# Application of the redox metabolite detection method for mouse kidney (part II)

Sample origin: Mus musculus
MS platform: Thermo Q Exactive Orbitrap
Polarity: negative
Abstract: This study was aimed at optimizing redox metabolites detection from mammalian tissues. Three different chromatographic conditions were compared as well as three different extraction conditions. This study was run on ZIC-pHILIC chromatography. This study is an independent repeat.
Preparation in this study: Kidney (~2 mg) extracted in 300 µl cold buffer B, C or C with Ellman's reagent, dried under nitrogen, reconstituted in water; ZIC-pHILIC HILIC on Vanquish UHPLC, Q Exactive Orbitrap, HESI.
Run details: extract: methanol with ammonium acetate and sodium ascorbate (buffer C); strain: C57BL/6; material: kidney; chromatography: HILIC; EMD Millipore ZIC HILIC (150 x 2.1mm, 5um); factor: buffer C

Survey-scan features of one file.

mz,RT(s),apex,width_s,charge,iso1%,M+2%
353.046,569,6.5e4,16,-,-,-
350.041,570,1.1e5,5,-,-,-
306.062,570,9.1e4,10,-,-,-
272.089,571,2.7e5,15,1,19,-
306.058,571,2.1e5,12,-,-,-
504.091,571,2.1e5,8,-,-,-
520.085,571,1.4e5,9,-,-,-
129.541,571,9.9e4,10,-,-,-
291.083,571,7.8e4,7,-,-,-
409.008,571,7.0e4,19,-,-,-
227.072,571,6.9e4,4,-,-,-
306.095,572,2.2e5,14,-,-,-
306.091,572,1.9e5,10,-,-,-
143.071,572,1.4e5,89,-,-,-
352.053,572,1.4e5,11,-,-,-
370.137,572,1.0e5,7,-,-,-
482.109,572,9.6e4,11,-,-,-
344.033,572,9.2e4,9,-,-,-
153.533,572,9.2e4,7,-,-,-
475.056,572,7.9e4,9,-,-,-
143.046,572,7.2e4,13,-,-,-
306.100,572,7.0e4,10,-,-,-
635.145,573,2.5e5,10,1,30,11
78.959,574,4.7e5,7,-,-,-
217.083,574,3.0e5,15,-,-,-
613.163,574,1.8e5,10,-,-,-
356.976,574,1.7e5,7,-,-,-
382.101,574,1.4e5,12,1,25,-
499.070,574,1.3e5,19,1,18,-
499.107,574,1.0e5,6,-,-,-
345.088,574,8.7e4,9,-,-,-
231.008,574,8.5e4,13,-,-,-
261.109,575,3.2e5,16,-,-,-
344.060,575,2.0e5,13,-,-,-
440.052,575,1.3e5,9,-,-,-
293.043,575,8.2e4,13,-,-,-
366.068,575,2.8e5,13,-,-,-
321.047,575,2.5e5,23,1,16,-
309.081,575,2.5e5,15,-,-,-
374.054,575,1.3e5,10,-,-,-
350.073,575,1.2e5,11,-,-,-
288.066,575,1.1e5,10,-,-,-
208.020,575,9.6e4,16,-,-,-
380.063,575,9.4e4,12,-,-,-
366.042,575,9.1e4,7,-,-,-
250.145,575,7.9e4,7,-,-,-
287.017,575,7.1e4,6,-,-,-
491.076,575,6.9e4,9,-,-,-
119.050,575,6.7e4,15,-,-,-
169.124,575,6.5e4,9,-,-,-
239.060,575,6.4e4,16,-,-,-
498.104,576,3.7e5,10,-,-,-
543.078,576,1.4e5,13,-,-,-
286.003,576,9.8e4,6,-,-,-
418.070,576,9.2e4,7,-,-,-
131.035,577,3.8e5,16,-,-,-
274.950,577,2.9e5,18,1,18,-
319.079,577,1.9e5,16,-,-,-
382.063,577,1.8e5,12,-,-,-
497.094,577,1.4e5,8,-,-,-
171.103,577,1.2e5,16,-,-,-
475.113,577,1.1e5,9,-,-,-
497.163,577,9.9e4,11,-,-,-
339.200,577,8.7e4,7,-,-,-
262.153,577,7.6e4,4,-,-,-
120.038,577,7.1e4,7,-,-,-
322.079,577,7.0e4,7,-,-,-
243.027,577,6.6e4,4,-,-,-
406.003,577,6.6e4,4,-,-,-
321.131,578,6.0e5,16,1,21,-
338.073,578,4.9e5,13,1,27,-
277.057,578,3.0e5,23,-,-,-
206.031,578,2.2e5,28,-,-,-
166.029,578,1.4e5,15,-,-,-
390.982,578,1.3e5,16,-,-,-
285.002,578,1.2e5,10,-,-,-
182.964,578,1.1e5,37,-,-,-
250.020,578,1.0e5,6,-,-,-
337.051,578,7.4e4,9,-,-,-
293.051,578,7.1e4,13,-,-,-
188.020,578,7.1e4,7,-,-,-
225.099,580,6.0e5,10,1,10,-
337.063,580,3.4e5,11,-,-,-
202.004,580,2.9e5,15,-,-,-
280.020,580,2.8e5,7,-,-,-
96.977,580,2.6e5,6,-,-,-
360.056,580,2.1e5,10,-,-,-
130.051,580,1.9e5,13,-,-,-
543.114,580,1.8e5,7,1,24,-
169.031,580,1.8e5,13,-,-,-
103.999,580,1.7e5,47,-,-,-
103.059,580,1.7e5,15,-,-,-
232.083,580,1.6e5,7,-,-,-
264.109,580,1.5e5,10,-,-,-
148.053,580,1.4e5,12,-,-,-
258.038,580,1.3e5,10,-,-,-
177.040,580,1.2e5,18,-,-,-
406.148,580,8.6e4,4,-,-,-
247.046,580,7.6e4,4,-,-,-
353.028,580,6.9e4,12,-,-,-
326.073,580,6.8e4,4,-,-,-
247.039,580,6.6e4,7,-,-,-
303.013,580,6.5e4,6,-,-,-
170.028,580,6.2e4,6,-,-,-
521.133,581,4.8e5,10,1,17,-
348.024,581,1.3e5,7,-,-,-
560.082,581,3.5e5,10,-,-,-
83.014,581,2.5e5,9,-,-,-
161.009,581,2.4e5,71,-,-,-
186.026,581,1.7e5,16,-,-,-
331.055,581,1.6e5,4,-,-,-
185.155,581,1.5e5,6,-,-,-
292.068,581,1.4e5,12,-,-,-
372.971,581,1.3e5,14,-,-,-
188.963,581,1.2e5,12,-,-,-
164.057,581,9.2e4,12,-,-,-
353.084,581,7.8e4,10,-,-,-
337.089,581,7.5e4,19,-,-,-
166.023,581,7.2e4,18,-,-,-
86.025,581,6.9e4,13,-,-,-
330.131,582,9.6e4,13,-,-,-
104.035,583,6.1e5,16,-,-,-
147.043,583,4.4e5,13,-,-,-
423.030,583,3.8e5,13,1,21,-
245.971,583,3.1e5,10,-,-,-
335.074,583,2.1e5,12,-,-,-
184.002,583,1.8e5,13,-,-,-
405.066,583,1.6e5,10,-,-,-
157.087,583,1.4e5,29,-,-,-
427.069,583,1.1e5,17,-,-,-
468.130,583,1.1e5,9,-,-,-
326.042,583,9.2e4,7,-,-,-
293.997,583,7.9e4,18,-,-,-
113.061,583,7.6e4,10,-,-,-
499.142,583,7.6e4,10,-,-,-
103.040,583,7.0e4,6,-,-,-
107.934,583,6.9e4,18,-,-,-
301.966,583,6.3e4,9,-,-,-
152.060,584,3.6e5,15,-,-,-
294.994,584,3.4e5,16,-,-,-
183.971,584,2.5e5,12,-,-,-
268.050,584,2.4e5,13,-,-,-
361.102,584,2.3e5,8,-,-,-
88.004,584,2.2e5,95,-,-,-
160.025,584,1.7e5,13,-,-,-
313.058,584,1.1e5,12,-,-,-
557.082,584,1.1e5,16,-,-,-
561.086,584,7.6e4,13,-,-,-
353.038,584,7.5e4,6,-,-,-
522.170,585,1.6e5,9,-,-,-
320.063,586,5.2e5,16,1,19,-
127.999,586,3.9e5,53,-,-,-
451.087,586,3.0e5,10,-,-,-
261.073,586,2.5e5,15,-,-,-
146.054,586,2.5e5,6,-,-,-
260.089,586,2.2e5,13,-,-,-
191.011,586,1.5e5,12,-,-,-
398.058,586,1.1e5,27,-,-,-
194.013,586,1.1e5,12,-,-,-
145.999,586,1.0e5,9,-,-,-
140.012,586,9.2e4,15,-,-,-
242.079,586,6.3e4,4,-,-,-
236.031,587,5.9e5,13,-,-,-
265.020,587,4.7e5,3,-,-,-
347.042,587,4.4e5,3,-,-,-
335.043,587,4.2e5,3,-,-,-
412.063,587,3.9e5,6,-,-,-
250.039,587,3.8e5,3,-,-,-
329.112,587,3.4e5,9,-,-,-
374.042,587,3.3e5,3,-,-,-
328.059,587,3.2e5,3,-,-,-
302.052,587,2.6e5,6,-,-,-
361.046,587,2.6e5,4,-,-,-
324.094,587,2.5e5,6,-,-,-
331.047,587,2.4e5,6,-,-,-
353.061,587,2.0e5,3,-,-,-
323.062,587,2.0e5,7,-,-,-
374.054,587,1.9e5,3,-,-,-
408.060,587,1.7e5,4,-,-,-
267.073,587,1.5e5,3,-,-,-
247.094,587,1.5e5,8,-,-,-
627.125,587,1.4e5,10,1,18,-
325.185,587,1.4e5,6,-,-,-
249.055,587,1.4e5,3,-,-,-
265.148,587,1.3e5,6,-,-,-
311.169,587,1.2e5,6,-,-,-
561.113,587,1.1e5,3,-,-,-
279.537,587,1.0e5,9,-,-,-
366.042,587,1.0e5,6,-,-,-
308.063,587,9.3e4,7,-,-,-
276.073,587,9.1e4,11,-,-,-
335.065,587,7.2e4,6,-,-,-
335.004,587,6.5e4,9,-,-,-
382.551,587,6.3e4,4,-,-,-
294.180,587,6.3e4,4,-,-,-
406.044,587,6.2e4,4,-,-,-
301.066,587,3.2e5,11,1,16,-
344.076,587,1.8e5,15,-,-,-
406.076,587,1.8e5,11,1,39,-
218.067,587,1.6e5,13,-,-,-
